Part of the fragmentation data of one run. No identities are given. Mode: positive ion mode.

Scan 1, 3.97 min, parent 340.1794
315.6571(86),340.1766(100)

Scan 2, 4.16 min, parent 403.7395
89.0594(81),102.0679(27),124.0809(15),133.0860(100),166.0911(17),177.1122(53),178.1134(10),218.0973(18),221.1329(11),233.0704(15),243.1218(11),251.0807(18),262.1213(17),277.0904(20)

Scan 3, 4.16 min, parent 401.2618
80.0535(17),89.0610(76),102.0667(15),124.0820(16),133.0860(100),144.0754(23),177.1105(56),196.0826(13),207.0569(13),221.1401(16),233.0725(16),251.0822(17),277.0960(21),381.1981(15)

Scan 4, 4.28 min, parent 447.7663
80.0570(10),87.0467(10),89.0599(71),102.0683(11),124.0782(10),133.0866(100),144.0779(30),146.0946(7),166.0890(12),177.1131(52),221.1403(13),262.1282(11),277.0951(7),425.2168(8)

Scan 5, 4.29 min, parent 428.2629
89.0611(19),102.0676(6),124.0797(6),133.0869(9),135.0814(5),137.0954(6),149.1001(5),163.1091(8),165.0920(100),166.0939(8),177.0916(8),177.1117(5),191.1082(5),205.1233(9)

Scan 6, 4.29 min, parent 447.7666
89.0606(60),102.0665(24),124.0818(18),133.0880(100),144.0789(29),177.1126(27),221.1403(15)

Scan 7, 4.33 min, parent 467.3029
89.0608(41),90.0627(6),102.0698(12),124.0806(10),133.0852(100),144.0778(33),146.0918(7),166.0912(18),177.1136(57),221.1399(18),240.1135(6),262.1324(6),265.1695(7),447.2335(10)

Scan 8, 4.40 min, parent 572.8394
89.0617(46),131.0708(13),133.0876(100),144.0774(15),145.0849(12),177.1129(44),349.1839(19),393.2051(16),437.2386(31),481.2635(51),482.2693(13),525.2935(36),537.2892(21),569.3105(21)

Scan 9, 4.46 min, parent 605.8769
89.0611(53),133.0873(100),134.0910(8),145.0877(15),177.1141(38),221.1413(8),349.1803(7),393.2116(11),437.2359(17),481.2631(19),525.2915(17),537.2946(8),569.3207(14),581.3234(7)

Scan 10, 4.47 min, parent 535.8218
80.0550(7),89.0613(55),90.0674(5),102.0702(16),124.0823(19),133.0883(100),144.0787(29),146.0937(9),155.0984(7),166.0905(27),175.0983(7),177.1126(51),188.1086(12),221.1386(14)

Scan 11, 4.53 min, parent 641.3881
87.0455(14),89.0617(60),101.0611(10),124.0807(4),131.0705(5),133.0867(100),134.0901(7),145.0864(15),155.0972(4),175.0987(5),177.1123(37),178.1179(5),221.1399(6),525.2906(5)

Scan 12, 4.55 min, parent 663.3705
89.0616(29),133.0872(52),145.0877(8),175.0958(6),177.1136(24),221.1387(6),393.2042(5),481.2649(6),525.2927(5),569.3169(8),622.0359(19),660.3640(11),660.8704(6),663.3704(100)

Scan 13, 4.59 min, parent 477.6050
89.0603(63),133.0857(100),144.0773(25),145.0858(20),166.0874(19),177.1131(39),251.0804(19),261.1319(21),349.1882(21),361.1840(19),393.2107(28),405.2093(36),437.2394(54),449.2364(49)

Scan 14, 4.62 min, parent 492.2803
89.0608(77),102.0670(18),133.0865(100),144.0763(24),177.1135(39),277.0973(14),349.1830(21),361.1787(16),393.2100(30),405.2135(19),437.2350(47),449.2319(37),463.2500(16),481.2603(50)

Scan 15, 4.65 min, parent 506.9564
89.0599(45),133.0863(100),144.0782(15),177.1118(54),261.1322(15),349.1827(20),361.1842(19),393.2088(25),405.2072(20),437.2369(45),449.2318(29),481.2605(48),493.2642(31)

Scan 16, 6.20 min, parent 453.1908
319.1184(4),453.1919(100)

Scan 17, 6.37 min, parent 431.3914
119.0865(19),133.0663(3),135.0805(12),136.0864(3),137.0990(4),165.0918(100),166.0939(10),177.0917(3)

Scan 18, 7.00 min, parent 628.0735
81.0717(5),89.0618(18),95.0873(5),133.0870(44),177.1140(17),245.2285(8),263.2373(7),307.2651(100),308.2687(24),393.2146(5),437.2465(5),525.2925(8),569.3168(8),613.3477(7)

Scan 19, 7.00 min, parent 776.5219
89.0618(9),109.1028(3),133.0866(26),177.1134(15),221.1406(4),245.2273(4),263.2380(4),307.2647(100),308.2685(22),309.2789(3),525.2954(4)

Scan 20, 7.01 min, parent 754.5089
89.0614(9),95.0873(3),109.1028(3),133.0872(28),177.1125(14),245.2274(4),263.2385(5),307.2649(100),308.2689(20)

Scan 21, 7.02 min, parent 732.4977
89.0614(13),95.0875(5),109.1034(3),123.1178(4),133.0873(30),175.0978(3),177.1138(12),245.2282(4),263.2372(5),307.2654(100),308.2684(20),525.2911(4)

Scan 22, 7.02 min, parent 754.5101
89.0612(11),109.1006(3),133.0877(27),177.1127(9),245.2286(5),263.2376(4),307.2653(100),308.2693(17),309.2757(3)

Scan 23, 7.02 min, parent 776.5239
89.0615(14),133.0868(26),145.0863(4),177.1134(13),245.2268(5),263.2403(5),307.2654(100),308.2682(22),309.2742(3)

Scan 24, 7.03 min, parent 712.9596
87.0466(4),89.0615(12),95.0873(5),109.1018(3),131.0729(4),133.0868(36),177.1136(14),221.1420(3),245.2286(5),263.2361(6),307.2654(100),308.2690(24),309.2740(6),481.2603(3)

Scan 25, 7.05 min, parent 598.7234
89.0628(24),95.0876(8),109.1031(7),133.0880(44),135.1194(5),177.1132(13),221.1402(7),283.1786(7),284.1993(13),306.2175(6),307.2656(100),308.2683(22),349.1846(5),525.2936(6)

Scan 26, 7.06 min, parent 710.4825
89.0616(11),95.0860(5),109.1016(5),133.0872(31),135.1156(3),147.1186(4),149.1319(4),151.1007(4),177.1138(10),245.2305(4),263.2382(8),307.2657(100),308.2679(24),481.2726(3)

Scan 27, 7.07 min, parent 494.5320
88.0782(35),109.1031(4),307.2624(8),308.2667(5),335.1958(4),494.5345(100)

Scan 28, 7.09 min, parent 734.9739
89.0613(19),95.0876(6),133.0876(28),149.0137(5),177.1128(14),245.2283(6),263.2366(10),307.2272(8),307.2645(100),308.2683(29),309.2719(6),613.3409(6),622.0310(5),644.0159(19)

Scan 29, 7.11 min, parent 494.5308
88.0783(29),494.5320(100)

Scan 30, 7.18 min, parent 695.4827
89.0612(5),124.0824(5),133.0876(25),144.0788(7),147.1180(4),166.0915(4),177.1128(13),221.1390(7),245.2311(5),263.2393(5),307.2646(100),308.2690(24),309.2725(4),351.2924(5)

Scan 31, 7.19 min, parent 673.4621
89.0611(10),95.0873(4),102.0684(4),109.1008(4),133.0882(27),144.0775(5),166.0904(4),177.1151(22),221.1374(6),245.2279(7),263.2361(5),307.2653(100),308.2700(23),673.4521(8)

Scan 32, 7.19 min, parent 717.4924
89.0615(10),102.0679(3),109.1040(4),133.0878(21),144.0779(5),177.1124(12),188.1036(4),221.1410(4),245.2276(4),263.2409(7),289.2567(4),307.2655(100),308.2699(25),309.2758(3)

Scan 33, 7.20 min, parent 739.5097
89.0608(9),95.0873(5),121.1012(4),133.0877(31),155.1015(4),166.0883(4),177.1121(14),195.1275(4),221.1363(5),289.2547(5),307.2643(100),308.2694(35),309.2691(10),644.0179(4)

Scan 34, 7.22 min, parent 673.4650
89.0615(10),109.1009(4),133.0865(23),137.1329(3),144.0766(8),155.1025(4),175.0970(4),177.1137(15),263.2365(3),307.2654(100),308.2697(24),309.2726(5),351.2886(4),673.4601(6)

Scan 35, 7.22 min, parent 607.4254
89.0614(11),95.0877(5),109.1019(5),133.0871(25),177.1138(11),221.1396(4),245.2275(4),263.2386(5),307.2652(100),308.2679(19),309.2765(4)

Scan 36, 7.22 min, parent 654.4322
89.0613(10),95.0876(5),109.1016(4),123.1167(4),133.0876(29),137.1335(3),155.0992(3),177.1135(14),245.2275(5),263.2403(4),307.2649(100),308.2698(24),309.2756(3),351.2910(4)

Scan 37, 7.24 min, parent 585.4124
81.0731(4),89.0612(12),95.0864(3),102.0674(3),109.1020(4),121.1032(5),133.0871(25),177.1146(11),221.1386(4),245.2284(4),263.2391(8),307.2658(100),308.2686(22),309.2771(5)

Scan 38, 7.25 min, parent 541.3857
81.0718(5),89.0615(10),95.0873(10),109.1032(6),123.1183(5),133.0879(23),147.1174(4),161.1328(5),177.1146(9),245.2269(8),263.2389(8),307.2654(100),308.2685(17),309.2728(5)

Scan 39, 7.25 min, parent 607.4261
81.0722(5),89.0615(12),95.0876(9),109.1038(4),133.0869(32),135.1167(3),144.0811(4),151.1463(4),177.1132(10),245.2281(7),263.2400(4),307.2657(100),308.2682(23),309.2763(3)

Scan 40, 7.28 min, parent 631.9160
89.0612(13),109.1019(4),133.0869(21),177.1145(16),191.1407(4),245.2263(4),263.2365(6),264.2423(4),306.2110(3),307.2646(100),308.2693(24),309.2737(6),569.3239(3),629.4282(47)

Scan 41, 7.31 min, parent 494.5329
81.0697(4),88.0786(30),89.0615(6),109.1023(4),133.0860(7),195.1254(7),245.2298(10),246.2318(4),263.2390(5),307.2664(78),308.2707(19),325.2773(5),383.2431(5),494.5332(100)

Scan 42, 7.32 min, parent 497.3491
88.0773(11),95.0876(1),165.0916(1),307.2650(4),308.2680(1),383.2441(1),384.2494(1),494.5325(24),495.5349(13),497.3475(100)

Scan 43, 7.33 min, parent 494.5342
88.0771(41),89.0615(5),133.0985(4),151.0996(3),161.1387(3),165.1639(3),175.1485(3),195.1238(4),245.2282(8),263.2378(6),307.2643(20),308.2682(7),494.5342(100)

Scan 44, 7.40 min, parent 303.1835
121.0146(21),137.0095(33),139.0064(7),153.0054(63),154.0053(10),155.0203(41),156.9981(6),171.0160(100),172.0175(17),173.0134(15),191.1389(10),221.1035(16),237.1006(12),303.1849(7)

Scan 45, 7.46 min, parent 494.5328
88.0772(34),309.1353(2),494.5338(100)

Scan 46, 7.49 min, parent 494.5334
88.0775(32),89.0800(4),494.5333(100)

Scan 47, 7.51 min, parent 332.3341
91.0561(64),92.0617(9),149.0599(4),240.2703(100),241.2723(19),332.3339(88)

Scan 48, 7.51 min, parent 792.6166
114.0927(5),133.0859(3),158.1177(3),184.0750(7),261.1834(15),307.2658(14),308.2701(4),364.2473(100),365.2503(19),366.2484(3),605.5653(3),792.6132(6)

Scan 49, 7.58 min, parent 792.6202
114.0927(4),133.0864(4),184.0747(4),261.1815(19),307.2664(13),308.2694(3),364.2471(100),365.2494(19),366.2495(3),605.5551(5),792.6089(5)

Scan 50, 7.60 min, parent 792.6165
114.0923(3),133.0867(3),158.1193(3),184.0770(6),261.1828(14),307.2657(14),308.2704(4),364.2462(100),365.2501(19),366.2531(3),605.5547(4),792.6113(7)

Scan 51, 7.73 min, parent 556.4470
89.0613(48),113.0835(7),128.1083(10),133.0878(100),134.0914(9),140.1097(21),165.0909(38),177.0879(7),177.1150(27),221.1426(9),327.2047(10),371.2296(52),372.2303(8),542.4552(7)

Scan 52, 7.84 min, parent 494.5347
70.0674(2),85.1035(3),88.0777(46),494.5336(100)

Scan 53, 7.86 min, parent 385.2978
114.0942(7),165.0913(18),307.2633(11),383.3188(7),385.2950(100)

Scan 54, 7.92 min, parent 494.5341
85.1027(3),88.0775(41),89.0813(1),413.3291(2),494.5347(100)

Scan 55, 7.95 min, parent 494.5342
70.0674(2),85.1039(2),88.0773(38),89.0812(2),113.1330(2),413.3276(1),494.5345(100)

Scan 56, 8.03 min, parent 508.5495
88.0779(19),166.0966(4),506.4070(5),506.5335(15),508.5508(100)

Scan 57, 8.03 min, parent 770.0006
89.0617(11),95.0858(4),109.1022(5),133.0884(29),165.0920(4),177.1153(13),184.0755(4),221.1385(4),245.2293(5),263.2386(6),307.2660(100),308.2695(24),309.2804(10),346.2382(4)

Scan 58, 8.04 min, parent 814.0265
89.0622(9),133.0877(27),177.1141(16),184.0739(14),245.2292(5),263.2404(6),283.1663(9),289.2569(4),307.2654(100),308.2679(26),309.2791(5),386.2298(28),387.2326(5),569.3080(5)

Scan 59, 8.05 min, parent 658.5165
89.0616(35),133.0867(100),134.0901(9),147.1179(5),177.1135(47),221.1450(6),307.2658(49),308.2671(7),309.2820(9),365.1487(4),393.2194(5),459.2834(36),460.2867(16),481.2687(9)

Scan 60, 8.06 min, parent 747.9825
89.0617(11),95.0872(9),109.1032(6),133.0883(32),137.1311(5),177.1130(21),263.2390(10),307.2662(100),308.2690(28),309.2805(10),318.2425(8),320.2216(4),525.2993(5),745.6011(5)

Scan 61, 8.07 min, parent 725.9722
81.0712(8),89.0618(11),95.0872(6),123.1188(4),133.0885(32),147.1161(5),177.1142(19),263.2363(9),307.2661(100),308.2686(21),309.2769(13),481.2620(4),525.2908(4),569.3234(5)

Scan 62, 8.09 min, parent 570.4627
89.0614(39),133.0871(100),134.0887(7),177.1140(45),178.1203(6),195.1292(4),221.1406(5),239.1483(5),283.1859(4),307.2651(5),327.1992(9),371.2321(54),372.2327(18),570.4670(7)

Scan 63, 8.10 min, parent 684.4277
89.0615(10),95.0879(6),109.1025(7),133.0890(17),177.1140(7),263.2378(6),307.2672(86),308.2712(19),309.2756(11),437.2375(7),481.2661(7),681.4180(6),681.9326(7),684.4228(100)

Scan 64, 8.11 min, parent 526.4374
89.0613(47),107.0707(7),112.0764(4),133.0878(100),134.0905(4),165.0932(15),177.1141(26),178.1146(5),239.1515(8),283.1742(11),327.2046(65),328.2121(10),523.5788(5),524.5488(4)

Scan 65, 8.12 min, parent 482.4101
89.0614(67),90.0653(14),133.0874(100),134.0912(13),177.1145(48),195.1246(10),239.1532(18),283.1776(84),479.3298(9),480.4324(13),480.5175(35)

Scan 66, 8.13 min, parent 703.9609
89.0609(15),95.0876(9),133.0880(36),165.0946(9),174.1149(7),177.1125(20),263.2389(10),274.2149(7),307.2655(100),308.2665(18),309.2816(20),525.2899(9),600.4792(8),702.4013(6)

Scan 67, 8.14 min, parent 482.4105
89.0623(50),90.0643(10),133.0882(100),177.1139(26),239.1532(14),283.1756(41),284.1816(10),337.2088(8),479.3408(10),480.4319(16),480.5153(27)

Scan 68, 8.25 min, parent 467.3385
88.0770(5),165.0930(5),467.3405(100)

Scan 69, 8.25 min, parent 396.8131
112.0763(4),114.0934(26),125.0004(6),130.0890(6),148.1000(7),158.1189(16),165.0933(100),166.0964(13),174.1155(6),184.0778(10),205.1205(7),261.1845(13),264.2686(10),364.2463(22)

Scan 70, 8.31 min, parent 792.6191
89.0628(4),133.0886(9),177.1127(4),184.0753(11),261.1827(14),307.2660(43),308.2703(7),309.2820(13),364.2478(100),365.2525(17),366.2544(4),605.5569(10),606.5563(4),792.6205(5)

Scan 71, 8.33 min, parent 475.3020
251.0492(82),252.0535(14),307.1123(100),308.1171(18),363.1755(95),364.1782(25),365.1799(3),419.2391(11)

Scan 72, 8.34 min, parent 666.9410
89.0634(8),133.0897(25),165.0950(13),195.0892(21),263.2406(11),283.2652(11),284.2014(7),307.2671(100),308.2718(16),309.2728(7),351.2888(7),393.2118(8),569.3238(7),622.0385(24)

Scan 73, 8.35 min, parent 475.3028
147.1187(3),251.0493(87),252.0516(13),307.1125(100),308.1156(20),363.1751(80),364.1795(22),365.1837(3),419.2403(9)

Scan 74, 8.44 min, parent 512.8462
81.0720(16),95.0881(15),104.0731(16),133.0881(17),165.0915(43),251.0480(20),307.1131(21),307.2659(100),308.2695(21),363.1744(27),393.2184(13),419.2432(16),509.5530(65),510.5639(51)

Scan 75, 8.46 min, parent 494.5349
70.0673(1),85.1028(3),88.0776(44),89.0801(3),251.0472(4),307.1145(4),363.1768(8),364.1816(2),419.2384(2),441.2204(1),494.5347(100)

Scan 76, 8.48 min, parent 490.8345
70.0674(5),88.0774(100),165.0934(15),251.0478(12),307.1118(19),308.1156(6),363.1752(51),364.1796(8),419.2458(9),420.2387(4)

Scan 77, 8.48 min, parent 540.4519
89.0619(38),99.0683(13),114.0931(29),126.0927(58),133.0876(100),165.0931(67),166.0944(12),177.1140(30),327.2042(70),441.2201(19),497.2850(72),498.2844(31),527.4412(15),538.5646(10)

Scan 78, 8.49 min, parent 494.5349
70.0671(1),85.1030(2),88.0777(41),89.0625(2),89.0807(2),133.0886(3),251.0492(3),283.1774(2),307.1132(3),363.1738(4),364.1799(1),419.2346(2),441.2210(1),494.5351(100)

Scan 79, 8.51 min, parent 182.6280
86.0630(5),100.0773(100),103.0642(12),148.0987(22)

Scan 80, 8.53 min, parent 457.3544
165.0934(16),261.1316(2),307.2692(2),454.3772(2),457.3555(100)

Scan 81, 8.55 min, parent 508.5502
88.0778(15),102.0944(3),104.0724(3),113.1321(2),506.3976(5),506.5321(9),508.5504(100)

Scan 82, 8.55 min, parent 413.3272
165.0943(12),184.0768(4),307.2762(4),413.3291(100)

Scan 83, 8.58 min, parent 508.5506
88.0771(15),104.0710(5),506.3977(7),506.5356(11),508.5506(100)

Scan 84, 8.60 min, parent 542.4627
72.0828(13),99.0696(20),114.0936(9),126.0930(100),127.0959(13),133.0919(11),148.1004(9),165.0928(77),189.0976(12),283.2673(16),307.2660(8),527.4341(22),528.4403(12),542.4662(33)

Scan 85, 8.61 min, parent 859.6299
89.0620(5),133.0876(10),177.1141(6),245.2288(5),263.2386(6),307.2662(100),308.2697(23),309.2774(5),673.6247(4),856.9042(4),857.2365(3)

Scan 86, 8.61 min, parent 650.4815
81.0725(10),95.0876(6),133.0892(14),165.0932(9),245.2281(5),307.2673(100),308.2705(25),309.2822(10),479.3492(5),497.3495(5),523.3687(14),567.3998(12),647.5055(6),650.4794(54)

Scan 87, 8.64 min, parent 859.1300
89.0619(6),95.0862(3),133.0876(12),177.1139(6),245.2290(5),263.2407(5),307.2661(100),308.2700(23),309.2773(5),857.2379(4),857.5742(3)

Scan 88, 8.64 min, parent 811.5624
89.0622(9),109.1036(4),133.0866(17),137.1339(3),165.0911(3),177.1144(7),184.0750(13),245.2310(7),263.2389(7),307.2665(100),308.2701(22),309.2757(5),311.2970(4),386.2277(4)

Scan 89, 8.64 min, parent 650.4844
89.0617(17),133.0891(19),165.0925(12),177.1116(8),263.2409(15),307.2655(100),308.2693(38),309.2825(42),453.3209(12),523.3664(17),567.3983(16),648.4141(33),648.9089(17),650.4793(75)

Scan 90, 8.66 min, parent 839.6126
89.0616(5),95.0871(4),133.0880(15),177.1132(5),184.0747(9),245.2304(4),263.2392(6),307.2663(100),308.2688(22),309.2774(5)

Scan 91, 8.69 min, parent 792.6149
89.0614(8),133.0875(18),177.1147(8),184.0760(27),261.1841(14),263.2400(7),307.2659(98),308.2701(22),309.2781(6),364.2485(100),365.2520(18),605.5567(11),606.5561(5),792.6144(7)

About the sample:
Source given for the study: food metagenome
Mass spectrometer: maXis
Extract: ethanol
Material: food and beverage
Method: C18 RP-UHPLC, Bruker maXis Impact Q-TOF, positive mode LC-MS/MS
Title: Global Foodomics dataset 3500
Accession: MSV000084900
